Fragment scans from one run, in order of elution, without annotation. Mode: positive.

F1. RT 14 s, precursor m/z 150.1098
105.0288;19.3  106.0246;4.7  106.9861;3.6  107.0682;6.1  117.0399;5.9  118.0291;5.7  119.0117;6.6  123.0016;5.9  128.0205;13.1  132.0941;7.4  146.9938;4.0  150.1098;100.0

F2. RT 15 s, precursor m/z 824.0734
203.0526;63.8  204.0563;10.0  324.0181;4.3  325.0726;4.5  327.0627;5.5  337.1022;5.8  339.0022;5.6  420.0592;6.2  457.9652;4.9  474.9049;4.1  526.9836;4.5  549.2379;6.6  643.9507;9.0  644.0100;100.0  645.0167;22.6  657.1196;5.6  674.9677;7.7  711.9744;4.7

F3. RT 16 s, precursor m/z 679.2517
337.1032;50.9  338.1053;11.0  365.0756;3.8  365.1352;100.0  365.3248;3.2  365.8503;4.1  366.0697;4.0  366.1457;20.1  367.1440;6.6  435.9235;3.2  476.0329;4.6  486.4103;3.0  610.9777;3.0  612.6526;4.0  677.1942;3.4

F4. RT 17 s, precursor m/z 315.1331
105.0292;11.0  149.0573;100.0  150.0596;14.6

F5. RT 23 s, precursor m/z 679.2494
323.8674;7.5  328.0633;5.2  331.0383;6.8  337.0519;9.5  337.1071;70.4  338.1060;12.0  365.1369;100.0  366.1350;38.9  391.0561;5.2  394.0746;5.9  434.8081;5.9  458.4645;5.7  475.8011;6.6  544.4391;7.0  549.7240;5.9  602.3885;7.9  602.9274;5.4  606.2067;6.3

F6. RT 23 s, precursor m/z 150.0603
105.0277;56.1  106.0339;34.7  128.9723;23.5  150.0598;100.0

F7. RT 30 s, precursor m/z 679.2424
233.0822;3.3  275.9391;7.1  300.1074;4.9  307.0323;5.8  335.1740;4.5  337.1053;45.7  338.1029;13.0  365.1382;100.0  366.1393;37.0  367.1497;3.4  443.0632;6.7  462.9242;4.0  520.4215;4.2  557.9837;5.4  571.0849;4.7  596.9435;3.3  632.0050;6.2  633.5062;6.3

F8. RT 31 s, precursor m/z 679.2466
271.9649;6.0  294.9526;7.3  337.0227;4.8  337.1123;54.0  338.1084;18.3  365.1376;100.0  365.2168;10.8  366.1379;17.4  367.1434;11.2  399.0719;6.4  447.0654;4.6  453.5149;8.7  482.8230;5.7  504.8388;6.4  508.2930;8.2  510.9613;4.6  545.9752;5.0  622.0327;5.0

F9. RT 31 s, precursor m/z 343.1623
105.0304;23.9  145.0088;4.0  163.0729;100.0  164.0781;5.6  164.1026;7.6  231.1721;4.3  233.0791;4.3  264.9964;5.8  283.0243;5.6  285.0793;5.6  286.8798;5.1  302.8929;4.0  341.2736;11.0

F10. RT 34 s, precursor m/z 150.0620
105.0303;59.5  128.0079;14.9  150.0633;100.0

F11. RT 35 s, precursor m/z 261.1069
98.9807;7.5  143.1008;5.1  164.9140;6.3  170.9890;6.9  186.0992;8.7  186.9368;5.1  190.9571;7.2  197.9521;8.4  205.0040;9.6  212.9018;8.7  220.1303;6.6  226.8891;7.8  235.9353;9.3  261.1097;100.0

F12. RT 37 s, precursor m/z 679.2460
330.0304;4.4  337.1076;53.6  338.1068;27.4  339.1836;5.4  365.1381;100.0  366.1375;27.8  367.1465;5.2  406.9872;4.2  449.1128;4.8  467.2744;6.0  482.1084;6.0  489.5678;7.1  503.8709;6.3  505.6001;5.0  528.8862;4.6  529.9147;5.2  602.8979;5.8  656.8900;5.2

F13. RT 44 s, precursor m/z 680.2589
164.0838;3.9  335.1040;5.3  337.1072;74.2  337.1590;4.3  338.1082;12.5  365.1376;100.0  366.1369;14.6  403.9647;4.1  407.0567;3.6  417.0775;4.1  485.9396;4.3  518.8603;6.4  524.3975;4.1  532.9171;3.2  560.7283;4.1  567.6458;3.6  578.5674;4.6  592.4438;4.8

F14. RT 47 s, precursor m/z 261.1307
105.0301;68.7  142.9345;53.1  163.9892;90.7  190.0120;71.9  201.1198;71.9  213.8837;100.0  214.9334;68.7  225.0693;87.5  233.0071;71.9  248.9351;71.9

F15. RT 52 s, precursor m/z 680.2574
83.0184;3.9  256.8062;3.9  332.9298;4.6  337.1064;48.5  337.1658;3.9  338.1113;14.6  339.1154;3.9  365.1352;100.0  366.1416;15.3  367.1280;6.3  457.0688;5.1  486.9396;4.1  492.5083;5.8  532.5169;4.1  543.9344;4.8  548.0017;5.7  596.3541;4.3  605.0093;5.5

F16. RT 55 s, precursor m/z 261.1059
84.9507;8.5  183.0378;8.5  214.9415;10.0  233.0533;6.1  243.0659;10.6  261.1074;100.0

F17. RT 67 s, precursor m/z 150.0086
81.0239;64.9  89.0557;33.3  105.0292;100.0  132.0018;59.6  132.9413;49.1  150.0096;78.9

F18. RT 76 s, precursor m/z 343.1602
105.0305;23.5  162.9308;3.6  163.0742;100.0  164.0753;11.2  165.0784;8.7  181.0813;4.7  186.9839;6.9  205.0303;4.0  259.0826;6.0  265.9602;5.4  268.9752;5.6  281.2532;4.7  336.9830;3.6  340.8596;6.5

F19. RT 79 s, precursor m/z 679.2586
135.0589;6.0  149.1303;5.0  244.9431;6.2  295.9144;5.2  321.1777;7.2  332.9704;4.6  333.0432;4.8  337.1053;56.0  338.0939;16.2  365.1356;100.0  366.1383;24.2  367.1507;7.4  458.8008;5.2  495.8761;6.4  535.0372;4.4  563.4464;7.2  588.8833;5.4  622.0294;11.4

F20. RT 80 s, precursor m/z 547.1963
105.0242;3.9  163.0817;4.1  233.0785;10.8  337.1040;100.0  338.1086;28.2  339.0988;3.1  339.1267;5.3  360.9863;3.8  389.0923;3.1  397.9408;5.7  407.0404;3.3  417.0112;5.7  418.0890;3.3  459.4629;4.7  466.8334;3.3  488.0496;3.8  501.5567;3.3

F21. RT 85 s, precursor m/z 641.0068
289.9734;49.0  295.0889;55.1  325.1258;44.9  333.0321;53.1  337.1098;57.1  443.0555;44.9  450.9324;36.7  460.0043;36.7  489.0213;32.6  493.8447;59.2  531.5457;42.8  547.1779;44.9  559.3164;46.9  586.0157;40.8  601.9792;32.6  602.0217;100.0  614.9315;34.7  622.0236;61.2

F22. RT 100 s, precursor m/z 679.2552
337.1023;75.7  338.1061;6.9  338.1345;4.7  339.1455;5.8  351.9295;6.3  365.1355;100.0  366.1425;31.1  367.1164;5.0  367.1451;4.7  386.8156;6.9  414.0790;8.4  473.8501;4.7  491.0395;5.5  499.0023;6.3  531.4147;5.8  581.6445;5.5  598.1600;5.3  658.0381;7.1

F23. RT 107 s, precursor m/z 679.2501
329.9622;4.2  337.1028;54.2  338.1021;6.5  341.2773;4.2  365.1354;100.0  366.1405;25.6  367.1442;5.6  368.3557;3.5  455.1098;6.9  468.9990;3.5  481.1744;3.9  489.0083;5.0  493.9719;3.9  494.9150;3.1  495.9026;4.4  519.0517;4.2  597.9434;4.8  658.4200;4.2

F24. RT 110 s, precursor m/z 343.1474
105.0304;22.8  149.0562;8.2  163.0732;100.0  164.0763;20.7  188.1485;8.2  207.0173;5.8  207.9286;4.8  239.8774;5.6  247.0824;4.8  284.9661;8.8  300.0272;6.6  302.2260;5.8  305.9710;6.1  318.1265;5.6

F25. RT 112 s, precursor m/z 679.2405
291.0387;7.3  302.8833;3.8  336.9972;3.8  337.1054;51.8  338.1072;4.9  365.1358;100.0  366.1439;44.9  392.9982;4.5  405.0203;6.3  411.0507;3.4  436.9273;5.5  454.9731;3.4  524.1562;3.6  622.0202;5.3

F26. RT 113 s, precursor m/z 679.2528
302.9549;3.8  337.1071;53.2  338.1067;15.5  363.6783;3.5  365.1363;100.0  365.7752;3.4  365.9846;4.3  366.0415;3.5  366.1387;20.3  469.0178;3.4  513.8839;4.0  549.5791;3.7  557.7492;4.3  557.9939;3.7  592.9515;5.6  623.0219;3.0  634.8270;3.7

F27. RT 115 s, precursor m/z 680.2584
243.0889;3.2  269.8996;4.6  330.0798;3.6  337.0224;3.2  337.1088;23.7  338.0750;3.3  338.1087;4.9  365.1368;100.0  366.1425;36.8  396.8636;3.0  414.0956;3.3  486.9131;3.3  525.4069;4.2  621.9698;3.4

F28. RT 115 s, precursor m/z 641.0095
105.0366;62.5  207.0453;62.5  261.8949;56.2  304.0531;47.9  323.1762;39.6  347.0442;43.8  423.0487;47.9  454.9386;50.0  460.0319;43.8  488.1985;41.7  492.5242;43.8  526.6960;100.0  527.3947;56.2  531.0327;41.7  556.5013;50.0  590.3599;58.3  623.7507;45.8  641.0020;54.2

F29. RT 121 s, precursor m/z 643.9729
105.0209;47.8  160.9967;44.8  258.9914;43.3  334.0883;47.8  397.0073;34.3  436.8823;31.3  460.9632;52.3  473.0189;35.8  497.0683;32.8  508.8037;41.8  519.0081;38.8  527.0080;46.3  535.0748;35.8  538.3347;35.8  602.0245;100.0  640.9534;32.8  641.0046;47.8  641.4915;32.8

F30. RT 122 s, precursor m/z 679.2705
321.0865;3.2  322.9531;5.3  337.1050;46.6  338.1136;10.4  340.1282;3.2  365.1359;100.0  366.1372;19.6  367.0931;3.8  393.8369;3.4  404.9523;5.1  407.0550;3.8  432.0173;3.8  448.5267;4.0  485.0998;3.8  504.0330;3.5  516.1614;4.6  536.4719;4.6  622.0215;3.7

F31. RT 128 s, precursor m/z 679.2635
233.0775;3.8  337.1047;59.5  338.0962;4.9  338.1299;3.8  365.1350;100.0  366.1421;17.7  388.8936;3.1  469.9407;3.6

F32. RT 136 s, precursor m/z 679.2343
179.0820;4.0  313.0012;4.2  337.1075;70.8  365.1364;100.0  366.1389;19.0  367.1452;4.2  397.9364;4.9  450.0541;4.6  477.9940;4.2  542.2810;3.4  554.9896;3.1  555.8950;3.3  588.9661;3.3  590.2911;4.2  658.6983;4.0

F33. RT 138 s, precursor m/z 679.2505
307.0757;3.3  308.9958;6.5  318.8885;6.3  337.1041;73.5  338.1147;25.3  346.9786;3.8  363.2095;3.5  365.1370;100.0  366.1409;46.4  367.1422;6.3  402.9387;3.6  415.9464;3.6  473.4021;3.3  489.3844;3.5  541.3477;3.8  570.0726;4.6  603.4755;3.8

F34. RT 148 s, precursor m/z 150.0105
105.0284;100.0  121.0975;26.9  122.0124;24.7  131.9987;17.2  139.0310;33.3  150.0137;19.4

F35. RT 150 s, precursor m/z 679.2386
295.0952;4.1  334.0923;3.3  337.1045;35.1  338.1062;13.3  365.1349;100.0  366.1390;45.3  385.9653;4.3  446.9616;3.3  522.8834;3.3  568.5713;4.7  578.9030;3.4  622.0368;5.1

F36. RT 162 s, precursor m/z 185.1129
79.0484;11.6  112.0246;8.0  113.9613;7.1  117.9797;10.6  127.0938;8.0  133.9751;13.8  141.9598;7.4  149.0578;7.4  158.9961;7.4  162.9705;9.3  163.1129;24.8  163.9429;12.9  178.2250;7.7  178.9811;8.4  179.0214;11.6  181.1256;14.5  181.9473;16.7  185.1131;100.0

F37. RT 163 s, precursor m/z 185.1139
113.9561;6.5  125.9842;5.5  127.0671;6.2  146.9837;6.2  157.9698;7.2  159.9821;4.6  161.0132;5.5  161.9476;5.3  163.1127;14.9  163.9375;6.2  164.1132;4.8  169.0870;7.2  175.0640;7.5  176.0677;6.7  177.9801;5.3  181.0322;4.6  181.9466;13.9  185.1118;100.0

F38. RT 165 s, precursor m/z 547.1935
233.0765;11.0  240.1325;5.0  241.0522;3.8  267.0577;3.3  337.0604;4.8  337.1035;100.0  338.1128;26.8  338.3668;3.1  339.1041;4.2  384.4474;3.9  433.4634;4.2  440.9998;5.0  462.4892;3.4  487.1187;3.1  488.0602;3.1  501.5706;6.7  545.1267;3.3

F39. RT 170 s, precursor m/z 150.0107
98.9989;26.4  105.0292;100.0  109.0139;38.9  146.0233;32.0

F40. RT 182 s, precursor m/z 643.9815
263.0123;58.5  302.9296;65.9  315.1208;82.9  326.9508;61.0  331.0686;82.9  391.0937;61.0  400.9895;68.3  464.0450;78.0  475.1069;58.5  515.2032;75.6  522.4344;68.3  533.5727;70.7  533.9213;97.6  569.0450;68.3  623.9685;61.0  638.0730;80.5  640.8120;100.0  641.0004;68.3

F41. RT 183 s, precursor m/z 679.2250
135.0738;3.3  156.9678;3.7  250.9532;4.6  337.1057;61.5  338.1092;7.8  364.2195;3.0  365.1334;100.0  366.1381;13.3  464.7311;3.2  467.9555;3.4  520.0515;3.6  545.4208;3.2  579.6343;3.3  639.0281;4.2  653.3777;3.2

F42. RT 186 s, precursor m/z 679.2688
182.9997;3.4  337.1038;51.8  338.1103;3.7  365.1371;100.0  366.1399;14.3  431.0271;3.2  456.9641;3.7  481.8292;3.0  531.9033;3.0

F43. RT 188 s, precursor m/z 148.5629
105.0306;100.0  107.0161;26.3  124.9715;27.3

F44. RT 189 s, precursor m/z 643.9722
302.0439;56.5  308.0403;65.2  335.1078;76.1  364.9541;56.5  371.0734;73.9  389.0468;56.5  407.0211;50.0  428.9733;54.4  470.8536;50.0  473.0163;63.1  489.3169;56.5  536.0985;78.3  559.2327;56.5  602.0181;73.9  613.0320;52.2  641.0052;95.6  641.0976;54.4  641.4969;100.0

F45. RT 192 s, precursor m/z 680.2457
233.0748;3.1  243.0835;4.1  303.0753;3.6  337.1067;47.3  338.1112;17.9  339.1002;3.2  365.1349;100.0  366.1421;29.8  407.0601;4.5  456.6743;3.5  493.1772;3.8  535.1152;3.9  548.6406;3.6  562.9632;4.0  563.4874;4.1  595.6689;4.0  622.0333;4.0  623.0369;3.2

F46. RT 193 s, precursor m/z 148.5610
105.0290;100.0  106.0844;19.7  120.5585;16.5

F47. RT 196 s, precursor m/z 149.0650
105.0115;38.9  105.0300;100.0  122.0102;24.8  144.0347;31.0

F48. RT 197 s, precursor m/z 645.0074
144.0746;70.2  265.0368;47.4  279.0518;49.1  306.9772;80.7  329.9935;45.6  337.1140;94.7  389.0846;49.1  416.0282;73.7  419.4315;66.7  455.0428;47.4  457.4280;77.2  458.9543;50.9  506.1749;54.4  537.0289;45.6  559.0049;63.2  586.7858;50.9  627.1684;52.6  645.0079;100.0

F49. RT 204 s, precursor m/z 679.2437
166.0901;4.3  311.0469;3.7  336.0396;4.3  337.1062;55.6  338.1146;9.9  365.1350;100.0  366.0698;3.8  366.1343;28.7  372.1988;4.1  373.1071;3.2  434.9599;3.2  437.7290;4.6  461.3730;3.6  514.9468;4.1  532.9198;5.1  535.0533;3.4  535.5473;3.4  630.9753;3.6

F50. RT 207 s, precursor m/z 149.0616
105.0303;100.0  122.0165;20.2  133.0602;26.6

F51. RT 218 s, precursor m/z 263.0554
95.0823;7.5  105.0287;13.0  136.0853;6.4  173.0143;5.4  173.1501;7.6  179.1052;5.0  199.9781;5.9  205.0936;6.2  206.1860;5.9  212.1419;6.1  219.0292;8.1  224.0646;4.9  226.9868;4.9  234.9407;6.6  235.0473;4.9  239.0958;6.4  261.1095;100.0  263.0586;26.3

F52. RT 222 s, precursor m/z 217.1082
105.0324;100.0  106.0208;67.7  146.9960;64.7  174.9844;52.9  204.0425;67.7  215.0213;88.2

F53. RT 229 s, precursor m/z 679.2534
133.0986;4.0  243.0970;6.4  325.0857;5.4  337.1062;44.1  338.1056;7.7  365.1351;100.0  365.2236;4.3  366.1350;17.8  366.2999;4.0  367.1510;5.2  412.9551;4.4  423.0065;3.9  480.4989;5.0  494.9713;3.7  506.1137;3.7  573.6245;5.3  583.0084;4.7  593.9973;7.5

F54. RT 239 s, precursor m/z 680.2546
139.0334;3.1  242.9714;3.7  272.0479;3.4  337.1042;45.8  338.1074;11.7  339.1182;3.3  365.1362;100.0  366.1480;10.9  369.0320;3.1  498.9872;3.1  526.1058;3.2  638.1847;3.8  663.0568;3.3  666.1442;3.1

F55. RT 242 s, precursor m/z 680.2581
218.9853;3.6  267.0487;3.6  300.9306;3.7  337.0558;3.2  337.1041;58.5  338.1024;6.4  339.1132;8.2  365.1354;100.0  366.1403;25.0  368.9360;3.9  425.8477;3.1  442.8785;3.7  449.0217;3.4  499.5301;3.6  538.0011;3.2  553.9304;3.2  595.0295;3.5

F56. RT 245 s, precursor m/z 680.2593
149.0541;4.6  204.9850;5.7  312.9879;4.6  317.9783;3.6  323.0182;3.6  337.1045;73.0  338.1082;5.8  339.1042;8.5  365.1358;100.0  366.1442;27.2  482.9748;3.4  591.0651;3.6  600.9213;3.6  612.9714;4.8  623.4157;3.4  635.0295;3.3  637.0443;3.4  639.0222;4.2

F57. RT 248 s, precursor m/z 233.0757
105.0301;4.8  192.0309;5.4  231.1456;6.0  233.0766;100.0

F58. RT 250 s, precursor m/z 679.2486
337.1032;37.0  338.1082;11.7  365.1360;100.0  366.1416;23.2

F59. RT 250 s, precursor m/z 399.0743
133.9701;5.8  151.0068;7.9  160.9906;9.0  177.9745;6.8  184.9236;6.3  196.9991;9.3  205.0252;6.3  215.0182;17.3  249.0399;7.1  267.0560;6.3  275.2276;7.9  337.1058;25.8  340.1892;6.0  348.0004;7.4  379.2510;7.1  379.3048;13.1  397.3317;12.3  399.0748;100.0

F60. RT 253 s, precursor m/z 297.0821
215.0600;41.3  220.9981;34.8  225.0416;100.0  227.1326;45.7  229.0791;41.3  234.1517;50.0  239.0855;37.0  241.9434;34.8  251.1345;45.7  254.2793;63.0  264.8549;37.0  265.0170;54.3  266.0288;69.6  267.9998;80.4  268.9113;37.0  281.0448;76.1  283.0370;58.7  285.0338;54.3

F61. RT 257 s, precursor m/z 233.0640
105.0296;83.9  130.9990;55.3  150.9308;39.3  160.9941;41.1  206.0429;35.7  209.0641;100.0  215.0186;33.9

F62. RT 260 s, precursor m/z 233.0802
105.0305;8.0  165.0125;10.2  171.0317;8.3  182.9920;4.3  195.0324;9.4  197.0096;5.3  207.0340;8.6  210.1280;8.6  225.9555;7.8  233.0779;100.0

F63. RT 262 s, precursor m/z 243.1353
105.0285;4.1  178.9569;6.6  184.1761;4.3  201.0441;6.1  201.9977;4.8  220.9633;5.0  234.0743;4.3  243.1345;100.0

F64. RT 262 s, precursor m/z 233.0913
105.0293;71.7  106.0305;41.5  131.9738;35.9  135.9664;37.7  160.9887;37.7  174.1031;41.5  209.0633;100.0  210.9427;43.4  215.0305;34.0

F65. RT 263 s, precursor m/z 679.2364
131.0351;4.9  177.1126;5.3  239.9279;4.9  268.9817;6.3  271.0094;4.6  337.1057;48.1  338.1118;22.8  351.0297;5.1  365.1360;100.0  366.1422;36.5  366.8939;3.9  410.8490;4.9  478.7130;3.9  515.0025;3.9  554.4766;4.4  594.9873;5.3  603.0326;4.2  606.9868;4.8

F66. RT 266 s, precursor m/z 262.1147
208.1055;66.7  222.9878;79.5  262.1171;100.0

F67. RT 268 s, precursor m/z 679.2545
337.1046;83.3  338.1104;27.4  339.0990;3.6  357.0058;3.0  365.1370;100.0  366.1411;25.3  367.1379;12.6  399.0704;3.7  440.0848;3.4  461.0336;3.6  511.1676;3.1  523.1180;3.4  595.0293;4.1  616.0562;3.0  623.5267;5.2  623.8636;3.4  676.2755;3.6

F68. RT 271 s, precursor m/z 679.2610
239.0581;3.7  337.1037;59.6  337.3907;3.7  338.1048;8.4  339.7779;5.9  347.4195;5.7  365.1369;100.0  366.0944;4.9  366.1414;42.7  367.1440;5.1  367.8965;3.8  416.8136;4.5  518.7903;3.8  597.7113;5.4  667.0487;4.1  667.6874;4.3  676.0494;3.7  677.7361;4.3

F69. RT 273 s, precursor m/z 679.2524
337.1052;58.4  338.1077;15.9  365.1360;100.0  366.1402;22.1

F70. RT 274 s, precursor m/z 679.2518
337.1043;55.1  338.1051;12.1  365.1369;100.0  366.1382;18.6  367.1455;4.2

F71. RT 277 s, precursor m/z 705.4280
89.0548;13.7  177.1112;15.1  293.2134;9.9  310.1895;10.3  365.0932;11.6  365.1347;95.2  365.1818;10.3  366.1396;28.1  408.0631;11.3  550.8767;11.0  609.3609;9.9  615.9959;10.6  620.2529;9.6  644.0110;49.0  660.3190;10.3  702.9351;14.4  703.4338;23.3  705.4208;100.0

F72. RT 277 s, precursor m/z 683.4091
144.0629;7.3  210.1183;8.6  227.1964;7.3  293.1752;7.8  337.1046;21.8  338.1112;39.2  353.2860;7.5  358.2097;8.8  365.1378;43.9  366.1375;38.7  367.1402;12.2  368.1452;11.2  372.1976;8.8  407.9474;7.0  530.0121;9.6  680.8832;9.9  680.9875;11.2  683.4052;100.0

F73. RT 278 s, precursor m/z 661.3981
89.0544;9.8  131.0686;6.8  165.0907;7.6  240.8393;6.8  244.0937;7.1  265.1634;10.1  287.1723;8.4  350.1855;7.1  374.0841;10.1  397.2498;6.8  457.3110;7.4  565.1129;7.4  611.1011;7.4  621.2880;9.5  623.9926;7.1  658.9276;23.4  659.4036;10.1  661.3977;100.0

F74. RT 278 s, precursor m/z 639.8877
117.0897;15.5  133.0856;15.0  175.0799;21.5  207.1232;15.0  221.1372;12.0  247.2031;14.5  285.0676;13.0  291.2361;12.5  324.1468;12.0  363.1766;13.0  387.1267;18.5  425.1006;13.5  529.0800;11.5  544.4644;13.0  580.9983;11.5  636.8986;28.5  638.0987;14.0  639.8921;100.0

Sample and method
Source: Homo sapiens
Instrument: maXis
Study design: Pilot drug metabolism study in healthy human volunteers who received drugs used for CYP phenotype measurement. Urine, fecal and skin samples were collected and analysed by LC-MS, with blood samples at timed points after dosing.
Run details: clinical group: healthy; material: skin
Data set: DrugMetabolism
Keywords: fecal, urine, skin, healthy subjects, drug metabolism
